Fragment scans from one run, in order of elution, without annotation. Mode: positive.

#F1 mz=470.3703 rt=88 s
Peak m/z;intensity %
96.081;20
113.107;8
114.091;100
131.118;19
209.164;38
210.149;2
226.191;22
227.175;83
228.159;11
228.178;4
244.202;44
245.204;3
322.249;33
323.253;4
339.275;13
340.259;43
341.261;7
357.286;51
358.288;6
435.336;3
452.359;20
453.343;26
454.345;7
470.370;47

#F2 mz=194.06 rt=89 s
Peak m/z;intensity %
53.940;4
61.011;5
64.898;7
79.022;2
88.953;9
116.930;9
123.044;4
133.029;11
134.940;4
135.044;8
135.080;4
139.075;5
149.060;3
149.964;5
151.039;2
152.107;4
166.995;11
167.070;4
177.055;2
179.034;100
180.037;6
185.005;13
194.057;51

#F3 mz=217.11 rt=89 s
Peak m/z;intensity %
57.034;4
61.011;11
69.070;19
79.055;3
97.065;10
125.060;8
139.000;4
143.070;18
144.082;4
157.011;100
158.014;2
174.985;3

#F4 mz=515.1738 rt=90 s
Peak m/z;intensity %
169.047;6
185.042;2
187.057;1
189.043;1
191.032;1
192.039;2
206.056;2
207.063;1
229.071;1
243.084;1
331.099;10
360.040;1
369.115;14
485.128;7
515.174;100

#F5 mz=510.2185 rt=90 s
Peak m/z;intensity %
69.034;5
71.050;31
83.050;7
85.029;42
129.055;12
153.054;25
154.061;3
170.057;7
185.081;100
186.084;8
197.081;7
209.080;3
277.107;6

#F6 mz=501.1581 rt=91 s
Peak m/z;intensity %
82.011;6
166.799;4
232.862;4
237.249;5
294.344;5
317.083;9
471.107;6
501.158;100

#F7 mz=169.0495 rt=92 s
Peak m/z;intensity %
61.011;12
64.961;6
65.039;14
71.050;8
72.938;5
79.021;9
81.034;7
90.948;4
93.034;23
95.049;4
99.044;35
109.029;35
109.065;5
111.044;47
114.091;5
125.060;19
126.031;18
128.951;3
134.920;22
141.054;100
142.058;7
150.951;6
151.039;9
152.930;7
154.026;4
155.034;8
159.007;4
169.049;43

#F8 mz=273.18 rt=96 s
Peak m/z;intensity %
55.935;5
61.011;11
62.019;8
65.019;6
72.938;5
79.022;18
90.948;10
105.917;13
114.091;100
115.095;5
117.917;8
118.925;8
132.102;8
133.948;16
135.927;10
136.935;4
142.086;8
151.959;26
153.938;5
165.938;4
186.936;5
195.949;20
213.959;4
228.159;6
230.906;3
240.892;4

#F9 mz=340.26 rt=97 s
Peak m/z;intensity %
69.070;7
96.081;37
113.107;16
114.091;44
150.951;4
209.165;100
210.168;8
226.191;15
226.894;4
227.175;33
228.159;5
228.180;4
322.249;77
323.252;9
340.259;47

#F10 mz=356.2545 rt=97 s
Peak m/z;intensity %
85.065;13
96.081;7
113.060;9
113.107;3
114.092;100
115.095;3
131.118;12
190.123;6
207.149;2
208.133;21
226.191;3
227.175;13
228.159;2
244.202;6

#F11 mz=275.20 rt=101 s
Peak m/z;intensity %
79.022;100
90.948;49
95.049;66
99.045;32
143.050;38
151.959;40
153.091;40
195.949;39
208.882;31
215.107;60
226.893;31

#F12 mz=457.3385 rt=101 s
Peak m/z;intensity %
96.081;11
113.107;3
114.091;100
115.095;5
131.118;12
209.165;7
214.143;3
226.191;7
227.175;47
228.159;18
228.179;3
244.202;16
327.228;9
339.275;4
340.259;14
341.245;4
357.285;10
439.327;17
440.315;10

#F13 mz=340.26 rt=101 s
Peak m/z;intensity %
69.070;13
96.081;77
97.065;3
113.107;34
114.091;96
115.075;2
115.095;3
150.951;3
209.165;100
210.149;2
210.168;7
224.896;2
226.191;12
226.893;6
227.175;57
228.159;10
228.179;5
229.163;2
322.249;36
340.259;59

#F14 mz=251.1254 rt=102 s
Peak m/z;intensity %
55.935;2
73.047;3
91.058;7
114.092;2
175.112;3
196.061;2
251.125;100

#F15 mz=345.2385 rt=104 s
Peak m/z;intensity %
55.055;4
69.071;3
96.081;6
114.091;100
115.076;4
115.095;3
132.102;16
214.144;3
227.175;8
228.159;61
229.163;4
245.186;15
327.227;24
328.231;2

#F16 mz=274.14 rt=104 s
Peak m/z;intensity %
55.935;5
61.011;11
62.019;9
72.938;6
79.022;21
90.948;10
105.917;13
117.917;7
118.925;7
133.948;15
135.927;11
136.935;4
151.959;29
153.938;5
165.938;5
172.076;6
186.936;7
195.949;22
197.910;5
202.086;100
203.090;8
213.959;5
224.107;5
230.908;5
240.892;4
256.133;70
257.137;6
274.144;45

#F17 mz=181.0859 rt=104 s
Peak m/z;intensity %
61.011;14
65.039;19
67.055;10
71.050;14
79.021;10
79.055;10
83.050;16
84.960;47
85.029;19
93.070;25
95.049;70
97.065;20
99.044;75
107.086;23
111.081;26
117.070;18
121.065;28
125.060;12
135.080;100
136.952;14
152.951;21
153.054;14
153.091;27
157.011;23
163.075;81
171.065;29
174.985;14
181.085;95

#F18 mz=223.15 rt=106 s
Peak m/z;intensity %
58.066;4
60.081;3
62.019;5
103.054;10
121.065;100
122.068;17
131.049;41
132.052;8
135.080;7
163.075;18
164.078;4
223.152;20

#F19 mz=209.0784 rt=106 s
Peak m/z;intensity %
81.070;3
89.940;2
95.049;3
96.076;3
97.065;4
107.086;3
121.065;4
123.081;3
134.920;14
149.059;3
149.096;3
167.954;15
168.916;3
184.969;3
185.927;32
185.964;20
186.928;15
203.938;100
209.078;56

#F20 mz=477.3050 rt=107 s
Peak m/z;intensity %
64.896;7
64.900;4
139.822;2
459.229;3
459.294;69
460.298;12
477.305;100

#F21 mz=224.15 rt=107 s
Peak m/z;intensity %
55.935;3
58.066;4
59.074;2
60.081;4
62.019;26
71.930;3
72.938;3
90.948;3
103.055;7
104.058;10
118.925;2
121.065;66
122.068;100
123.070;7
131.049;22
132.053;43
133.056;4
135.080;3
136.084;7
137.012;3
155.975;4
163.075;6
164.079;26
165.007;8
165.080;3
177.956;3

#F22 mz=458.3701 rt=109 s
Peak m/z;intensity %
87.044;4
89.060;100
114.091;42
133.086;24
227.175;8
228.159;3
244.201;3

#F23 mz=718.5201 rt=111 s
Peak m/z;intensity %
66.894;1
158.095;1
526.427;1
567.752;1
691.061;1
718.520;100

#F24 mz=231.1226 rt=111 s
Peak m/z;intensity %
55.018;2
55.055;17
57.034;15
69.034;3
69.070;14
79.054;2
83.086;100
84.089;5
87.081;2
93.070;5
95.086;4
111.081;40
121.065;4
129.091;6
139.075;6
157.086;17
175.096;18
231.122;6

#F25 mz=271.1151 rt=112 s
Peak m/z;intensity %
53.940;6
55.935;13
72.938;9
79.022;7
90.948;7
114.092;9
126.120;6
141.940;6
208.052;7
215.076;30
233.087;30
247.027;9
271.115;100

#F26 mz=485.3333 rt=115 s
Peak m/z;intensity %
96.081;11
97.029;3
100.076;2
114.091;100
115.095;3
128.071;11
132.102;6
209.165;8
227.175;13
228.159;82
229.163;7
245.185;10
340.257;3
341.243;51
342.246;7
358.269;6

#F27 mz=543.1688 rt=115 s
Peak m/z;intensity %
55.892;2
66.918;2
102.135;2
106.882;2
155.030;2
169.047;13
206.057;2
213.038;2
257.062;3
271.078;3
343.102;2
359.095;26
369.117;3
411.130;2
513.122;8
543.168;100

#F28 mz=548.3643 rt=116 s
Peak m/z;intensity %
87.044;4
89.060;100
133.086;25
177.112;3
233.994;3
274.283;3
310.893;3

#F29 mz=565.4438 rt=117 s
Peak m/z;intensity %
56.074;1
64.968;7
96.081;10
97.029;2
114.091;27
209.165;10
226.190;2
227.175;8
228.159;3
244.202;4
322.248;2
339.276;2
340.260;5
357.284;1
452.362;5
453.347;1
464.084;1
565.443;100

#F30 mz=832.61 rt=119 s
Peak m/z;intensity %
133.964;1
228.908;1
279.156;1
403.174;1
512.650;1
793.019;2
832.606;100

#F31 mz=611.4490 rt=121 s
Peak m/z;intensity %
96.081;3
101.869;3
114.091;100
131.117;4
152.862;3
164.886;3
209.165;5
226.189;3
227.175;26
228.158;19
244.202;5
263.246;3
270.167;2
288.283;3
322.248;6
340.257;4
341.243;4
357.285;11
393.403;3
470.370;4
567.729;4

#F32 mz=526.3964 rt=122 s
Peak m/z;intensity %
96.081;4
113.108;4
114.092;100
115.095;3
131.118;5
169.134;2
209.165;9
226.191;5
227.175;21
228.159;18
244.202;8
322.248;4
339.276;3
340.258;7
341.242;8
357.286;6

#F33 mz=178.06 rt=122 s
Peak m/z;intensity %
89.039;9
117.034;43
118.037;6
134.036;4
134.956;6
135.044;5
145.028;100
146.032;20
149.060;24
150.063;4
150.951;6
152.967;2
163.039;6
178.058;7

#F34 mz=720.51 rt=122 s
Peak m/z;intensity %
362.243;1
380.253;1
381.259;1
475.326;1
493.338;3
606.422;1
607.434;1
679.158;1
720.507;100

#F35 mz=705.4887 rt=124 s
Peak m/z;intensity %
149.078;1
232.829;1
234.233;1
372.133;1
525.856;1
705.488;100

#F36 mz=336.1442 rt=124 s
Peak m/z;intensity %
136.062;6
148.062;4
204.124;6
236.092;3
248.092;4
249.063;5
261.099;3
264.086;100
265.090;8
276.123;35
277.126;3
278.101;6
290.138;11
318.134;6
336.144;10

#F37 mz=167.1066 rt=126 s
Peak m/z;intensity %
61.011;7
71.050;6
79.022;11
79.055;9
81.070;11
84.960;7
90.948;4
93.070;14
97.065;8
105.070;7
107.086;100
109.065;34
117.960;6
121.101;31
125.097;7
127.075;7
134.920;26
139.000;4
139.075;6
141.016;5
142.967;13
143.967;4
149.023;5
149.096;86
150.099;6
152.930;9
157.011;33
167.106;61

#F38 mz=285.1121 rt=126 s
Peak m/z;intensity %
114.092;3
161.060;14
165.070;2
193.065;5
210.068;2
221.059;24
222.064;3
225.091;28
226.095;3
238.062;5
253.086;100
254.090;13
270.088;3
285.111;10

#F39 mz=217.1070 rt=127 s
Peak m/z;intensity %
55.055;10
83.050;17
83.086;3
85.065;4
87.044;5
89.024;4
89.060;9
101.060;15
111.044;59
112.048;3
113.060;3
127.075;8
129.055;9
155.070;100
156.074;7
157.011;5
173.081;41
174.084;3
199.097;3
217.107;21

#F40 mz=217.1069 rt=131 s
Peak m/z;intensity %
55.055;8
61.011;5
83.050;16
83.086;2
85.065;4
87.044;7
89.024;5
89.060;9
101.060;13
111.044;52
127.075;6
129.055;9
155.070;100
156.073;5
157.011;37
173.081;37
217.106;25

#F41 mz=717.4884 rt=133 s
Peak m/z;intensity %
64.176;11
166.130;1
377.224;1
717.488;100

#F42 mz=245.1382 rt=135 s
Peak m/z;intensity %
55.018;2
55.055;23
57.034;22
67.055;15
69.034;7
69.070;5
79.055;8
81.070;8
83.050;3
83.086;33
93.070;5
97.102;100
98.105;5
107.086;24
109.101;4
111.081;2
125.096;95
126.099;6
135.080;9
143.107;4
153.091;5
171.101;12
189.112;21
245.138;8

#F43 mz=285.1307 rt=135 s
Peak m/z;intensity %
68.961;2
114.091;15
120.057;2
129.971;2
173.997;3
211.082;4
229.092;25
230.094;2
247.103;10
253.086;4
257.118;3
261.043;3
285.131;100

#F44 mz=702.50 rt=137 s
Peak m/z;intensity %
701.494;100
702.497;84

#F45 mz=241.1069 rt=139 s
Peak m/z;intensity %
67.055;6
68.998;2
69.070;2
71.013;3
71.050;2
84.960;4
93.070;3
95.086;31
101.024;23
107.086;2
111.008;2
117.070;4
123.081;6
127.039;2
135.080;8
139.039;2
139.075;4
141.091;4
153.055;26
154.058;2
162.974;2
163.075;13
167.070;3
177.091;4
180.984;2
181.086;6
223.096;2
241.107;100

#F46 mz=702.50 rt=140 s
Peak m/z;intensity %
63.729;5
702.497;100

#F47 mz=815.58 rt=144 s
Peak m/z;intensity %
814.578;91
815.581;100

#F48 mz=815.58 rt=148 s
Peak m/z;intensity %
64.009;8
64.013;1
89.861;1
90.891;1
92.001;1
112.951;1
189.976;1
591.398;1
622.341;1
815.580;100

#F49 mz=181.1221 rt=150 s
Peak m/z;intensity %
79.055;5
81.070;10
84.960;3
93.070;17
95.049;2
95.086;8
105.070;12
107.086;11
119.086;6
121.065;6
121.101;100
122.105;6
123.044;7
123.080;48
124.084;2
135.117;10
145.101;21
157.011;2
163.112;18
174.984;3
181.122;4

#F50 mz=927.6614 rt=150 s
Peak m/z;intensity %
64.381;2
927.661;100

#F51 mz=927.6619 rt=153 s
Peak m/z;intensity %
927.661;100

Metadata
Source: Euphorbiaceae
MS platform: Q-Exactive Plus
Preparation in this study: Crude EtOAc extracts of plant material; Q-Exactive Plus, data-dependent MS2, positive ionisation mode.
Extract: ethyl acetate
Setting: New Caledonia
Material: plant crude extract
Method: Q-Exactive Plus, ddMS2, positive mode
Project: New Caledonian Euphorbiaceae part1
Accession: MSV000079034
